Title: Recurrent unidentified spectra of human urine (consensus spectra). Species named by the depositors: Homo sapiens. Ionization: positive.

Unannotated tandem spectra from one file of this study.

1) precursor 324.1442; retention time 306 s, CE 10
200.9680 1
244.9612 1
306.9773 1
324.1441 100

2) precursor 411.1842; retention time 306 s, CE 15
235.0574 1
235.1073 1
411.1839 100

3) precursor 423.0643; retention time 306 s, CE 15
247.0007 1
247.0570 1
247.0692 1
247.1280 1
405.1001 4
408.0614 2
423.0626 100

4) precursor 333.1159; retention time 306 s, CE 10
157.0836 7
333.1158 100

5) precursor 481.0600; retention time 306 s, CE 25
299.9852 19
317.9958 100
318.9989 6
336.0064 16
386.0790 2
401.1019 12
419.1102 4
481.0588 3

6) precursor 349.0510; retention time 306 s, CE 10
221.0033 1
307.0150 1
321.0094 1
321.0421 3
349.0510 100

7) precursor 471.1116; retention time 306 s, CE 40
185.0125 3
185.0422 4
203.0227 4
295.0791 100

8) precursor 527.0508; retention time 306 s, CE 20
196.9541 3
267.0289 26
278.9956 7
285.0399 82
297.0618 2
303.0502 16
316.9862 7
346.9861 26
358.9857 3
359.0076 41
364.9966 60
377.0197 7
387.0615 44
405.0723 100
423.0822 8
447.0949 10
467.0192 9
485.0287 3

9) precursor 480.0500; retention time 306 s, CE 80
56.9649 27
97.9915 27
116.0020 56
134.0126 49
161.9865 5
179.9969 32
181.0047 12
181.9886 6
198.0074 55
199.0153 14
199.9993 11
205.0050 5
216.0180 5
223.0152 45
237.0296 6
241.0258 100
255.0402 14
259.0363 13

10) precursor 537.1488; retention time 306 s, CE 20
233.0698 28
251.0801 7
333.1220 3
361.1172 100
409.1021 17
537.1495 7

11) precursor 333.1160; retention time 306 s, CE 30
157.0836 100
333.1160 7

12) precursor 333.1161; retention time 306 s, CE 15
157.0837 39
333.1160 100

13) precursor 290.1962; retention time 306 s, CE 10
85.0283 1
145.0494 1
191.9024 1
191.9939 1
210.0046 1
210.9230 1
245.9881 1
249.9802 1
267.8884 1
267.9910 1
271.9504 1
290.1962 100

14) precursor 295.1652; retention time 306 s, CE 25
77.0054 2
94.0320 1
132.9694 1
161.1072 7
295.1652 100

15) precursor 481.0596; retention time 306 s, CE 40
97.9916 7
116.0022 14
134.0127 12
206.0127 61
223.0156 7
224.0234 44
236.0234 5
238.0391 32
241.0261 15
242.0341 15
254.0341 4
256.0497 16
299.9853 18
317.9959 100
318.9997 5
336.0066 17
386.0790 25
404.0892 6

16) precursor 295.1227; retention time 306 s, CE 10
189.1238 1
270.0288 1
277.1164 4
277.9970 1
295.1233 100

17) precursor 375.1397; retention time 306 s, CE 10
148.0596 1
199.1070 19
200.1105 1
201.1228 1
229.1177 2
245.0764 1
375.1397 100

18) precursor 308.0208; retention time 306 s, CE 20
114.0663 8
152.0322 21
199.9879 3
222.0053 3
223.0040 54
225.0077 3
241.0145 17
243.0181 20
250.9728 4
251.9705 67
261.0283 7
266.9684 3
266.9942 68
267.0297 11
269.9812 88
285.0048 100
285.0401 39
303.0514 6

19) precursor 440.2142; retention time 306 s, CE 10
155.0814 1
286.1399 4
325.1512 2
440.2142 100

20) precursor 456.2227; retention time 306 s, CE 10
58.0636 1
280.1901 4
292.0957 2
358.0689 2
414.7745 1
439.1337 1
456.2226 100

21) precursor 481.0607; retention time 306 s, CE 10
181.0722 1
204.0633 1
284.0202 1
299.9845 2
317.9959 11
318.9990 2
336.0068 2
401.1006 1
481.0591 100

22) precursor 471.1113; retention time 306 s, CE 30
295.0788 100

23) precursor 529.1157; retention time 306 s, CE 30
173.0187 9
181.0721 3
191.0588 3
221.0036 10
280.9957 2
321.0089 3
349.0508 100
349.0765 4
353.0848 5

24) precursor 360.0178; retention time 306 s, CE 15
184.0970 5
299.9853 20
317.9959 100
336.0064 16
336.9665 3
360.0177 22

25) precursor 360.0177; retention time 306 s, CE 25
184.0971 6
206.0126 5
224.0233 10
242.0339 6
256.0497 3
257.0093 6
299.9852 10
317.9959 100
336.0065 57
341.0117 2

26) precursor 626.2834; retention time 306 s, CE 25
70.0618 18
116.0675 17
286.1376 33
383.1908 43
448.1973 8
483.7162 40
484.2177 14
540.2405 19
540.7421 8
553.2609 38
554.2643 8
554.7649 9
568.7511 24
569.2528 11
590.7644 18
591.2657 9
617.2782 9
626.2831 100

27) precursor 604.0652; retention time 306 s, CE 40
185.0125 22
203.0230 34
206.0127 16
224.0231 12
227.0230 11
238.0389 27
242.0340 6
256.0496 13
266.0342 6
280.0496 19
292.0496 12
299.9852 20
308.0444 24
317.9958 100
320.0807 40
336.0066 19
348.0756 56
366.0867 6

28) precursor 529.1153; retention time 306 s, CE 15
349.0036 3
349.0505 100
353.0839 6
361.0067 2
367.0908 4

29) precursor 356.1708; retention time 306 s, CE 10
145.0497 1
180.1021 1
333.9679 1
356.1706 100

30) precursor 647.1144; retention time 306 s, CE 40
167.0019 10
181.0720 3
185.0125 61
203.0230 100
221.0336 8
227.0230 62
243.0180 9
245.0337 31
255.0180 27
255.0403 4
263.0231 7
273.0285 17
283.0128 11
293.0630 5
295.0496 15
301.0239 7
313.0598 15
405.0718 3

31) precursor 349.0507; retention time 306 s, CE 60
56.9649 19
62.9818 56
103.9845 6
104.9924 32
116.9663 15
116.9924 5
132.9870 5
133.0173 6
139.9823 11
140.9662 17
158.9769 9
158.9880 15
166.9819 8
173.0184 5
206.0039 9
208.0195 8
235.0306 9
279.0202 100

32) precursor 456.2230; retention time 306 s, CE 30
58.0646 100
120.0801 3
130.0493 2
160.0420 4
171.0759 6
188.0371 4
203.0221 3
205.0638 11
257.0585 2
280.1171 2
280.1904 39
281.1938 5
286.1395 3
292.0958 2
298.0419 3
312.0639 2
456.2225 4

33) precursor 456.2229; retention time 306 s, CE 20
58.0635 50
171.0750 2
205.0629 4
280.1899 74
281.0738 2
281.1934 8
292.0954 10
334.8170 2
358.0690 5
456.2226 100

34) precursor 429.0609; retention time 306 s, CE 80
56.9649 62
84.9599 5
121.0286 4
151.0068 9
169.0173 23
178.0177 6
179.0017 42
187.0279 10
190.0177 3
196.0283 6
197.0123 100
208.0282 5
215.0229 21
226.0388 6

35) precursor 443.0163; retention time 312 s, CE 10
257.0684 2
268.9984 2
270.9633 2
287.0093 8
287.9651 3
301.0584 24
310.9370 5
319.0691 5
327.0375 3
328.9477 14
345.0485 61
346.0519 5
363.0591 5
424.9675 4
425.0057 2
425.0377 3
425.9623 18
443.0163 100

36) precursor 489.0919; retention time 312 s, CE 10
81.0189 3
84.8864 3
128.0723 5
154.1870 4
177.8919 4
180.0879 11
185.9473 5
223.0007 4
223.7740 5
304.1866 11
313.0597 32
331.0700 9
338.0811 5
361.0436 29
373.1505 7
440.2882 4
468.6924 5
489.0908 100

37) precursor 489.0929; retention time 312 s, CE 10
68.0469 2
168.8212 2
180.0882 10
181.0915 5
234.9805 2
235.1062 2
251.2742 2
252.0996 2
282.7447 2
313.0605 44
319.0408 2
331.0703 8
343.0342 3
361.0450 35
380.7401 2
417.9981 2
443.1964 2
489.0922 100

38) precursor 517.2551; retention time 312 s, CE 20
420.7438 19
421.2450 6
464.2600 18
464.7588 9
473.2651 100
473.7665 39

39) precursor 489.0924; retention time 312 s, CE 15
70.0370 5
112.9600 5
180.0879 12
187.2078 5
245.0332 6
294.1014 5
301.0223 8
304.1869 6
313.0597 100
325.0231 7
331.0375 8
331.0704 17
343.0333 9
361.0446 43
384.9182 5
459.2076 5
484.8900 5
489.0908 34

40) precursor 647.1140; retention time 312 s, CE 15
227.0233 3
283.0130 7
295.0495 7
301.0237 6
313.0595 8
325.0238 3
343.0340 41
361.0453 20
381.0497 6
391.0196 4
415.0192 3
429.0345 7
453.0728 3
471.0818 100
489.0931 4
501.0565 7
519.0652 14
647.1159 5

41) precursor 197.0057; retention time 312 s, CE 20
69.0329 20
84.0802 21
89.0592 16
90.0626 13
110.9762 15
112.9758 19
113.9633 80
115.0208 31
121.0281 70
124.9992 14
130.0860 16
131.9740 47
134.0961 100
139.0023 11
154.9318 13
172.9429 35
190.9534 29
197.0057 19

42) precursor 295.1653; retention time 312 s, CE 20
77.0055 1
94.0320 1
132.9694 1
161.1073 1
186.9912 1
212.9262 1
214.8682 1
230.9368 2
277.2166 1
295.1652 100

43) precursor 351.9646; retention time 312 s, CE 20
161.0111 3
168.9798 4
172.9418 5
176.0696 15
186.9905 25
190.9525 6
205.0011 100
212.9699 14
223.0115 43
230.9805 50
248.9912 23
266.9467 3
284.9575 5
285.0284 4
310.9378 52
328.9484 85
329.9519 4
346.9591 3

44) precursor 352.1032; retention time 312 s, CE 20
176.0709 100
176.1071 3
194.1040 4
203.0233 3
242.0340 4
292.0135 4
329.3242 3
352.1026 5

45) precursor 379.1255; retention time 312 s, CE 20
129.0551 14
143.8839 5
185.0813 34
185.0965 6
202.1233 8
203.0919 100
203.1267 13
232.1090 7
233.0701 62
237.0187 22
239.0344 7
251.0809 14
255.0295 16
257.0454 10
318.9916 5
337.0023 5
361.1176 23
379.1292 44

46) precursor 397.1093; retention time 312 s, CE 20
178.2248 8
199.0211 4
203.0233 12
221.0785 66
221.0920 18
223.1442 4
239.0231 19
251.0432 34
257.0330 8
269.0556 3
281.0341 23
287.0654 4
299.0446 4
309.0279 7
337.0233 8
379.0924 5
379.1524 4
397.1065 100

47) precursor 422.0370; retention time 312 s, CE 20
148.0430 3
202.9989 3
203.9828 4
245.0070 7
246.0050 100
264.0156 52
276.0044 3
276.0410 7
281.9942 11
294.0515 10
300.0047 4
319.0969 3
342.0851 3
361.9786 3
362.0050 45
362.0777 20
404.0614 3
404.0891 4

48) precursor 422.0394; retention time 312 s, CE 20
118.1092 3
129.0560 2
178.2255 4
203.9833 3
245.0077 4
246.0050 100
264.0156 53
281.9940 8
342.0855 8
362.0053 52

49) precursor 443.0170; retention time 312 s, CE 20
169.1329 10
171.0326 18
186.9907 7
189.0430 72
205.0011 7
207.0537 22
257.0692 51
267.1060 20
268.9999 44
275.0799 18
283.0485 54
287.0107 32
301.0591 100
302.0626 9
310.9374 52
327.0378 17
328.9483 37
345.0489 16

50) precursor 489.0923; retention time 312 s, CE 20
97.0932 2
180.0881 5
185.0132 4
203.0234 12
221.0336 6
245.0336 8
281.0344 4
283.0132 5
301.0240 10
302.2707 2
313.0602 100
325.0240 3
331.0707 21
343.0340 4
359.9821 2
361.0448 24
379.0547 3
489.0933 7

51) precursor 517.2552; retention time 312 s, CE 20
55.0240 4
63.9448 4
178.2266 12
332.8682 4
351.7124 4
355.1445 2
355.1654 4
363.3296 4
384.9904 11
411.7383 4
420.7437 16
421.2453 5
452.2563 4
464.2611 11
464.7571 9
468.1786 4
473.2650 100
473.7664 35

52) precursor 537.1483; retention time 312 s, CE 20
67.9984 3
168.8648 3
173.8585 3
192.0395 2
195.8481 3
233.0698 31
251.0806 6
283.8305 3
300.0605 3
361.1170 100
389.1519 3
409.1020 13
498.1011 3
537.1483 4

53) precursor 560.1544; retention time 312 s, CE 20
68.9568 4
70.0651 4
153.0807 3
160.0425 4
178.2263 6
211.1441 7
229.0639 12
229.1179 7
273.0540 8
321.0903 3
323.1060 100
340.1325 21
342.1487 6
349.0854 4
367.0960 39
384.1216 7
413.9402 3
489.4738 3

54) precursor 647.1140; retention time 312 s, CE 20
227.0229 17
239.0234 8
245.0336 8
257.0342 6
283.0131 47
295.0489 30
301.0233 34
313.0599 37
325.0242 14
343.0344 100
361.0448 59
381.0516 12
391.0201 11
429.0356 16
453.0721 6
471.0816 51
501.0568 6
519.0709 7

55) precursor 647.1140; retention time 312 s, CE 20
167.0036 6
178.2285 15
227.0227 15
239.0232 7
245.0338 6
257.0332 8
283.0127 51
295.0496 26
301.0232 27
313.0601 35
319.9490 5
325.0229 9
343.0341 100
361.0445 57
429.0332 13
471.0472 6
471.0819 50
608.7142 6

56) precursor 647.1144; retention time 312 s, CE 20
227.0227 15
239.0228 5
245.0338 6
283.0124 53
295.0490 29
301.0235 34
313.0597 44
325.0231 8
343.0337 100
361.0443 49
381.0496 11
391.0195 7
414.1183 5
429.0336 20
453.0695 8
471.0808 59
489.0908 7
501.0541 5

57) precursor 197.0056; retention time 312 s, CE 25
56.9641 19
69.0328 30
72.9365 18
84.0802 33
89.0592 12
90.9471 13
110.9762 14
112.9757 20
113.9632 76
115.0208 20
121.0280 100
124.9991 11
131.9738 46
134.0960 92
153.0418 16
154.9318 18
172.9427 43
190.9533 37

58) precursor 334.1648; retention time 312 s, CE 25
85.0280 1
97.0279 1
149.0229 1
158.0268 3
159.0648 4
176.9137 1
192.0653 1
194.9241 2
212.9703 3
219.0312 1
230.0156 1
230.9812 2
236.0919 1
254.1025 2
298.0376 1
316.1540 5
317.1616 4
334.1648 100

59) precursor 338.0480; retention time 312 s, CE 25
162.0151 100
162.0538 15
163.0185 3
164.9194 17
186.0209 3
199.0203 2
203.0532 2
229.9500 6
244.0122 3
255.0426 2
274.8809 3
297.0503 6
301.0487 2
315.0611 4
327.8853 2

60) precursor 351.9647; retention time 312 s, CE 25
161.0110 7
168.9798 4
172.9417 5
176.0695 16
186.9905 29
190.9524 7
194.9237 3
205.0011 100
206.0045 3
212.9698 14
223.0116 41
230.9805 43
231.0425 2
248.9912 13
284.9580 2
285.0278 3
310.9377 11
328.9484 15

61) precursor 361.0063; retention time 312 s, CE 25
136.0390 13
168.9791 10
185.0117 15
202.9848 100
203.0225 86
203.0812 11
220.9952 53
221.0335 27
236.9902 10
244.9951 30
245.0331 17
253.0002 16
256.9944 10
272.9910 8
273.0279 10
280.9952 90
299.0056 8
361.0056 8

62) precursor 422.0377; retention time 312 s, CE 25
71.0857 3
202.9991 12
203.9837 5
221.0096 6
221.9937 3
245.0076 6
246.0051 100
264.0158 46
276.0044 3
276.0406 8
281.9934 19
294.0521 14
300.0040 6
319.0936 3
325.1504 3
342.0858 4
362.0058 18
362.0783 9

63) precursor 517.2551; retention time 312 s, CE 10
79.0866 4
178.2273 7
234.7985 4
267.0023 4
274.0908 6
275.0952 8
301.0411 4
337.7087 3
404.0949 4
419.9844 10
465.0567 4
473.2646 100
473.7657 38
489.5854 4
495.2599 48
495.7609 21
499.1242 6
517.2542 69

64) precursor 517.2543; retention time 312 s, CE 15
52.0022 3
142.9934 3
215.2235 3
282.0605 3
297.2232 3
332.6858 3
341.0536 3
378.3224 3
420.7439 4
437.4323 3
464.2599 7
464.7594 5
473.2644 100
473.7659 33
486.2503 3
495.2596 13
495.7615 5
517.2523 5

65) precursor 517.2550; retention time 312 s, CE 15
61.0153 3
221.8739 3
254.8079 2
305.8730 3
318.7906 3
337.8130 3
372.9437 3
381.6951 3
406.1393 3
421.2416 3
464.2608 4
473.2649 100
473.7657 46
495.2605 14
517.2555 9

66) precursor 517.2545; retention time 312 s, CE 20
341.0163 2
384.9906 2
412.2352 3
420.7436 25
421.2442 5
429.7483 2
464.2599 20
464.7584 8
473.2650 100
473.7663 40

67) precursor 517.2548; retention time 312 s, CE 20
384.9893 3
399.7316 2
403.0010 2
420.7439 20
421.2450 7
458.2571 2
464.2592 19
464.7596 10
473.2650 100
473.7663 36
475.8753 2
495.2603 2

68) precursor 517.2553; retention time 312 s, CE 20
57.9501 2
238.0709 2
274.0922 5
275.0955 6
399.7362 2
408.7441 3
411.7387 3
419.9846 3
420.7439 21
421.2444 4
433.0930 4
455.2534 2
464.2602 24
464.7576 8
473.2650 100
473.7665 42
481.1123 3
499.1226 3

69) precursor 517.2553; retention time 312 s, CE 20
178.2260 7
384.9910 12
402.9991 3
411.7398 3
420.7441 15
421.2454 5
464.2606 20
464.7572 9
473.2655 100
473.7672 50

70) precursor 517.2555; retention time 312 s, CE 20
228.1166 2
341.0178 2
349.0511 4
359.0288 2
384.9892 7
399.7319 3
403.0003 4
420.7434 19
421.2446 7
429.7467 2
447.5107 2
464.2236 2
464.2599 19
464.7568 9
473.2649 100
473.7662 42
486.2551 3

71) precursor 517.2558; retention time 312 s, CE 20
178.2253 2
372.1088 2
384.9897 6
403.0002 3
420.7440 17
421.2445 5
455.2558 3
464.2608 20
464.7590 8
473.2657 100
473.7672 45
495.2622 2

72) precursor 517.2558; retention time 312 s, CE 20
399.7333 3
420.7439 20
421.2455 7
464.2602 21
464.7607 8
473.2657 100
473.7673 34

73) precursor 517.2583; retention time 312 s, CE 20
62.9963 3
104.9409 3
224.0076 3
287.3560 3
384.9899 15
386.9891 4
387.7362 3
402.9988 6
404.9995 3
408.7452 3
409.2262 3
411.7392 4
420.7441 15
421.2449 6
464.2592 22
464.7581 7
473.2648 100
473.7662 36

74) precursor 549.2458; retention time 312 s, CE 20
70.0651 19
104.1234 6
157.0969 6
222.7927 6
229.1182 84
249.0418 14
256.2041 6
286.1401 6
308.0197 6
385.8871 7
399.1875 57
435.1906 8
483.7169 45
484.2180 9
513.7263 27
520.5803 6
536.6777 6
549.2469 100
